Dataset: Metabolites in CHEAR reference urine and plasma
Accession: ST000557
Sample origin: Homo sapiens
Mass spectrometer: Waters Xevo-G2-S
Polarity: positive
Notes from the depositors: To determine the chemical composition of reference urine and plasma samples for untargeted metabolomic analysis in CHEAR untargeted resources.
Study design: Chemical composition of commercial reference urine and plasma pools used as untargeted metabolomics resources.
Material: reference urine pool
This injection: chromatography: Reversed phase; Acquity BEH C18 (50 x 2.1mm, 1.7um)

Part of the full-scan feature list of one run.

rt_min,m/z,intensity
1.96,315.148,3.7e3
1.96,556.273,1.1e3
1.98,130.967,5.8e2
1.98,194.119,5.2e2
2.00,186.949,8.5e2
2.00,274.057,7.4e2
2.03,139.983,7.7e2
2.05,290.022,9.1e2
2.06,158.961,3.6e3
2.06,181.059,1.2e3
2.06,290.027,1.0e3
2.08,148.111,2.0e3
2.08,205.079,1.4e3
2.08,157.082,7.8e2
2.08,184.987,5.5e2
2.11,141.957,6.9e2
2.18,556.274,1.4e3
2.18,184.985,7.7e2
2.20,239.147,2.5e3
2.20,261.128,2.0e3
2.20,172.128,1.2e3
2.20,102.032,8.6e2
2.24,182.985,1.7e3
2.25,130.159,4.5e3
2.25,111.019,6.4e2
2.27,205.079,4.3e3
2.27,556.279,1.0e3
2.29,290.034,6.4e2
2.29,141.960,6.2e2
2.36,190.048,6.0e2
2.39,344.225,7.5e2
2.41,180.065,9.0e3
2.41,123.044,8.7e3
2.41,275.008,5.7e2
2.42,105.033,2.7e3
2.42,412.037,2.4e3
2.42,118.065,2.0e3
2.42,246.169,8.2e2
2.42,320.004,5.5e2
2.44,339.012,5.2e2
